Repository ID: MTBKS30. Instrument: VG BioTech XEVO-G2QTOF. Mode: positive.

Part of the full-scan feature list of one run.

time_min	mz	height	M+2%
0.60	171.989	1.6e2	-
0.60	97.972	1.2e2	-
0.61	182.985	4.4e2	-
0.61	147.931	1.6e2	-
0.61	107.949	1.5e2	-
0.61	139.967	1.2e2	-
0.61	186.982	1.4e2	-
0.62	142.961	1.6e2	-
0.66	118.940	1.7e2	-
0.66	139.963	1.7e2	-
0.67	97.968	2.0e2	-
0.67	107.952	1.7e2	-
0.67	169.974	1.3e2	-
0.68	184.983	1.9e2	-
0.68	117.931	1.2e2	-
0.68	154.967	2.0e2	-
0.68	149.931	1.7e2	-
0.69	187.958	1.5e2	-
0.70	114.971	1.5e2	-
0.72	244.949	2.7e2	-
0.73	337.967	2.7e2	-
0.73	123.039	1.9e2	-
0.75	157.015	4.7e2	-
0.75	107.001	4.4e2	-
0.75	83.038	1.3e2	-
0.77	140.961	2.5e2	-
0.88	134.080	3.1e2	-
0.88	116.034	2.5e2	-
0.89	162.112	3.7e2	-
0.89	279.052	3.1e2	-
0.94	187.110	3.4e2	-
0.94	186.079	3.4e2	-
0.94	70.067	3.1e2	-
0.94	491.183	3.1e2	-
0.94	133.052	1.8e2	-
0.96	576.103	4.9e2	-
0.96	476.159	4.5e2	-
0.96	354.111	4.1e2	-
0.96	95.049	3.2e2	-
0.96	146.116	3.2e2	-
0.96	326.121	3.2e2	-
0.96	163.064	3.1e2	-
0.96	101.060	2.5e2	-
0.96	128.071	2.3e2	-
0.96	117.053	2.3e2	-
0.96	441.097	1.7e2	-
0.96	545.117	1.6e2	-
0.96	172.097	1.4e2	-
0.96	432.168	1.4e2	-
0.96	378.021	1.2e2	-
0.97	128.104	3.5e2	-
0.97	160.104	3.1e2	-
0.97	174.111	2.8e2	-
0.97	273.081	2.7e2	-
0.97	664.119	2.6e2	-
0.97	365.093	2.5e2	-
0.97	324.017	2.2e2	-
0.97	837.132	1.9e2	-
0.97	233.063	1.7e2	-
0.97	278.123	1.5e2	-
0.99	361.054	2.3e2	-
0.99	256.124	1.9e2	-
0.99	101.021	1.6e2	-
1.01	405.012	4.9e2	-
1.01	333.065	1.5e2	-
1.02	87.042	1.4e2	-
1.05	206.101	3.1e2	-
1.05	129.019	2.2e2	-
1.05	324.012	1.6e2	-
1.06	285.903	1.9e2	-
1.07	138.057	3.5e2	-
1.07	172.064	2.5e2	-
1.07	291.014	2.4e2	-
1.07	172.975	1.7e2	-
1.07	495.010	2.2e2	-
1.08	98.983	3.7e2	-
1.08	89.022	3.0e2	-
1.08	130.120	2.0e2	-
1.08	275.119	2.0e2	-
1.08	242.139	1.8e2	-
1.08	233.939	1.5e2	-
1.08	85.030	1.5e2	-
1.08	101.025	1.3e2	-
1.09	143.031	4.2e2	-
1.09	324.966	1.3e2	-
1.10	388.984	3.2e2	-
1.10	231.965	3.1e2	-
1.10	189.956	2.3e2	-
1.10	160.100	1.9e2	-
1.10	259.954	1.5e2	-
1.10	186.073	1.3e2	-
1.10	71.012	1.2e2	-
1.10	184.978	1.9e2	-
1.10	146.086	1.7e2	-
1.10	251.066	1.4e2	-
1.10	199.063	1.2e2	-
1.11	229.975	3.0e2	-
1.11	98.987	2.5e2	-
1.11	323.968	1.4e2	-
1.11	259.965	2.0e2	-
1.11	177.956	1.9e2	-
1.11	256.083	1.4e2	-
1.11	309.101	1.4e2	-
1.11	315.932	1.2e2	-
1.12	231.969	3.7e2	-
1.12	161.047	1.7e2	-
1.12	285.910	4.2e2	-
1.12	199.156	2.2e2	-
1.12	187.937	1.6e2	-
1.13	333.955	1.5e2	-
1.13	217.119	1.3e2	-
1.13	274.093	1.3e2	-
1.13	130.083	1.2e2	-
1.13	134.047	1.2e2	-
1.13	188.091	3.7e2	-
1.13	143.033	2.9e2	-
1.13	259.961	1.3e2	-
1.13	147.073	1.2e2	-
1.14	206.956	1.7e2	-
1.14	146.044	1.3e2	-
1.14	286.914	3.1e2	-
1.14	309.095	2.4e2	-
1.14	233.943	2.0e2	-
1.14	199.150	1.7e2	-
1.14	159.945	1.6e2	-
1.14	310.090	1.5e2	-
1.14	147.026	1.4e2	-
1.15	335.982	4.6e2	-
1.15	139.039	2.4e2	-
1.15	172.093	1.1e2	-
1.15	132.143	1.2e2	-
1.15	131.034	1.2e2	-
1.15	174.038	1.2e2	-
1.15	151.034	1.2e2	-
1.15	130.120	2.1e2	-
1.15	285.912	2.1e2	-
1.15	364.229	1.2e2	-
1.16	254.963	2.6e2	-
1.16	127.042	2.0e2	-
1.16	172.974	2.0e2	-
1.16	138.052	1.9e2	-
1.16	142.126	1.7e2	-
1.16	186.959	1.5e2	-
1.16	286.921	2.7e2	-
1.16	85.029	1.5e2	-
1.16	189.045	2.8e2	-
1.16	242.142	2.2e2	-
1.16	128.072	1.9e2	-
1.16	241.155	1.5e2	-
1.16	223.064	1.4e2	-
1.16	382.084	1.2e2	-
1.17	128.950	4.2e2	-
1.17	115.035	2.4e2	-
1.17	263.053	1.5e2	-
1.17	277.069	1.3e2	-
1.17	233.949	1.3e2	-
1.17	379.973	2.1e2	-
1.17	210.920	1.3e2	-
1.17	381.079	4.4e2	-
1.17	175.027	2.8e2	-
1.17	72.082	1.6e2	-
1.17	116.070	1.4e2	-
1.17	259.959	1.1e2	-
1.18	202.951	3.2e2	-
1.18	134.042	1.2e2	-
1.18	130.964	4.0e2	-
1.18	242.984	1.7e2	-
1.18	309.101	1.4e2	-
1.21	230.986	3.6e2	-
1.21	277.977	1.3e2	-
1.21	72.079	1.1e2	-
1.21	147.029	4.8e2	-
1.21	263.954	4.4e2	-
1.21	256.083	4.1e2	-
1.21	145.047	1.8e2	-
1.21	173.960	1.3e2	-
1.22	343.920	2.8e2	-
1.22	205.947	2.0e2	-
1.22	188.088	1.6e2	-
1.22	335.953	1.3e2	-
1.22	451.995	1.2e2	-
1.23	146.114	2.7e2	-
1.23	186.956	1.5e2	-
1.23	187.940	1.4e2	-
1.23	146.096	1.3e2	-
1.23	146.118	3.1e2	-
1.23	135.946	2.0e2	-
1.23	379.963	1.8e2	-
1.23	161.046	1.5e2	-
1.23	153.130	1.3e2	-
1.24	198.151	3.3e2	-
1.24	189.041	2.6e2	-
1.24	287.979	1.8e2	-
1.24	219.095	1.2e2	-
1.24	130.086	2.6e2	-
1.24	143.953	1.8e2	-
1.24	344.933	1.4e2	-
1.24	158.017	1.3e2	-
1.25	242.136	2.0e2	-
1.25	230.991	4.9e2	-
1.25	343.913	2.6e2	-
1.26	98.985	2.0e2	-
1.26	307.076	1.2e2	-
1.27	189.039	3.6e2	-
1.27	335.935	3.3e2	-
1.27	133.137	3.2e2	-
1.27	140.007	2.3e2	-
1.27	344.921	1.7e2	-
1.27	202.948	1.7e2	-
1.27	352.046	1.2e2	-
1.27	110.008	1.7e2	-
1.27	97.028	1.4e2	-
1.27	101.061	1.2e2	-
1.28	544.075	2.2e2	-
1.28	130.021	2.1e2	-
1.28	172.060	2.0e2	-
1.28	210.923	1.4e2	-
1.28	161.960	1.3e2	-
1.29	337.090	4.6e2	-
1.29	128.949	2.4e2	-
1.29	143.032	1.7e2	-
1.29	70.066	1.4e2	-
1.30	160.059	4.8e2	-
1.30	335.066	2.5e2	-
1.30	202.958	2.3e2	-
1.30	153.075	2.0e2	-
1.30	377.053	1.5e2	-
1.30	186.954	1.3e2	-
1.30	220.118	2.7e2	-
1.30	188.092	2.0e2	-
1.30	187.942	1.7e2	-
1.31	148.066	2.0e2	-
1.31	143.956	1.8e2	-
1.31	176.091	1.6e2	-
1.32	202.953	3.0e2	-
1.32	150.058	2.9e2	-
1.32	544.062	1.4e2	-
1.32	284.137	1.2e2	-
1.33	188.128	3.5e2	-
1.33	344.090	1.6e2	-
1.33	129.055	1.2e2	-
1.35	172.978	2.3e2	-
1.35	147.931	1.2e2	-
1.36	437.981	4.5e2	-
1.36	451.980	1.4e2	-
1.37	172.096	1.4e2	-
1.37	150.062	1.3e2	-
1.37	169.033	1.2e2	-
1.38	162.022	3.4e2	-
1.38	233.060	3.2e2	-
1.38	277.030	2.8e2	-
1.38	263.016	1.5e2	-
1.38	263.958	4.6e2	-
1.38	393.973	3.6e2	-
1.38	287.969	1.3e2	-
1.39	251.071	4.3e2	-
1.39	233.055	3.2e2	-
1.39	188.096	1.4e2	-
1.39	142.122	1.4e2	-
1.40	181.049	2.0e2	-
1.40	220.114	1.9e2	-
1.40	151.034	1.4e2	-
1.40	440.055	1.2e2	-
1.41	128.952	3.0e2	-
1.42	381.086	2.1e2	-
1.42	242.141	1.9e2	-
1.42	335.984	1.7e2	-
1.42	241.155	1.6e2	-
1.42	391.967	1.1e2	-
1.43	337.089	2.8e2	-
1.43	68.997	2.6e2	-
1.43	204.033	2.3e2	-
1.43	246.951	1.8e2	-
1.43	116.068	1.2e2	-
1.44	154.085	4.7e2	-
1.44	188.125	2.5e2	-
1.44	130.024	2.0e2	-
1.44	273.941	1.9e2	-
1.44	264.962	1.2e2	-
1.46	500.084	1.4e2	-
1.46	145.050	1.3e2	-
1.46	440.975	1.2e2	-
1.49	407.030	2.7e2	-
1.49	409.018	2.7e2	-
1.49	391.986	2.0e2	-
1.49	187.938	1.8e2	-
1.49	164.072	1.4e2	-
1.49	332.135	1.3e2	-
1.49	206.010	1.3e2	-
1.49	98.984	1.3e2	-
1.49	197.982	1.2e2	-
1.50	335.942	4.0e2	-
1.50	289.981	1.9e2	-
1.50	172.009	1.2e2	-
1.51	241.151	3.3e2	-
1.51	242.981	2.4e2	-
1.51	212.008	2.2e2	-
1.51	161.962	1.5e2	-
1.51	174.077	1.5e2	-
1.51	219.965	1.2e2	-
1.52	142.087	1.2e2	-
1.53	409.025	1.2e2	-
1.54	188.096	2.1e2	-
1.54	160.101	1.8e2	-
1.54	162.075	1.5e2	-
1.55	241.155	3.9e2	-
1.55	200.162	2.4e2	-
1.55	295.098	1.7e2	-
1.55	202.147	1.6e2	-
1.55	295.091	1.5e2	-
1.56	263.958	3.8e2	-
1.56	112.010	1.2e2	-
1.56	159.964	1.2e2	-
1.57	188.091	4.0e2	-
1.57	287.979	2.9e2	-
1.57	346.121	2.6e2	-
1.57	123.054	2.3e2	-
1.57	295.192	1.2e2	-
1.57	160.108	4.1e2	-
1.57	143.958	1.7e2	-
1.57	242.072	1.4e2	-
1.57	146.078	1.3e2	-
1.58	148.060	3.6e2	-
1.58	230.993	1.6e2	-
1.59	242.067	2.1e2	-
1.59	332.137	2.9e2	-
1.59	202.952	2.6e2	-
1.59	130.966	3.7e2	-
1.59	343.914	1.6e2	-
1.59	132.140	1.2e2	-
1.60	308.093	2.4e2	-
1.60	174.076	1.8e2	-
1.60	135.943	1.2e2	-
1.60	201.958	4.9e2	-
1.60	393.973	1.4e2	-
1.60	85.029	1.4e2	-
1.61	190.071	2.5e2	-
1.61	147.024	2.3e2	-
1.61	172.058	2.1e2	-
1.61	128.019	1.5e2	-
1.61	184.989	1.2e2	-
1.61	160.104	3.7e2	-
1.61	344.086	3.5e2	-
1.61	130.964	3.3e2	-
1.61	256.128	1.5e2	-
1.61	223.062	1.5e2	-
1.61	159.964	1.4e2	-
1.61	291.946	2.6e2	-
1.61	113.964	3.4e2	-
1.61	229.148	2.4e2	-
1.61	200.161	1.8e2	-
1.62	147.031	2.7e2	-
1.62	263.955	2.4e2	-
1.62	251.142	2.0e2	-
1.62	206.011	1.9e2	-
1.62	184.985	1.4e2	-
1.62	393.988	1.8e2	-
1.62	96.960	1.6e2	-
1.62	158.114	1.6e2	-
1.62	175.024	1.6e2	-
1.62	153.129	1.4e2	-
1.62	148.057	2.5e2	-
1.62	182.077	1.6e2	-
1.62	230.988	1.5e2	-
1.63	148.061	3.9e2	-
1.63	188.093	2.9e2	-
1.63	130.025	1.2e2	-
1.63	127.037	1.5e2	-
1.63	139.966	1.3e2	-
1.63	163.939	1.3e2	-
1.65	153.041	2.4e2	-
1.65	186.953	2.1e2	-
1.65	135.947	2.0e2	-
1.65	114.054	1.3e2	-
1.65	345.095	1.2e2	-
1.66	145.049	2.0e2	-
1.66	182.982	1.6e2	-
1.66	110.008	1.6e2	-
1.66	107.950	1.2e2	-
1.66	308.101	1.2e2	-
1.67	143.957	2.5e2	-
1.67	202.141	2.1e2	-
1.67	97.968	1.7e2	-
1.67	160.110	1.3e2	-
1.67	381.077	1.3e2	-
1.67	292.024	1.7e2	-
1.68	145.050	2.0e2	-
1.68	142.119	1.6e2	-
1.68	157.015	3.2e2	-
1.68	186.958	2.2e2	-
1.68	335.938	1.9e2	-
1.68	172.059	1.8e2	-
1.69	148.057	3.1e2	-
1.69	136.078	1.8e2	-
1.69	184.979	1.5e2	-
1.69	132.138	1.4e2	-
1.69	153.130	1.2e2	-
1.69	102.054	1.1e2	-
1.70	110.003	1.7e2	-
1.70	189.038	1.4e2	-
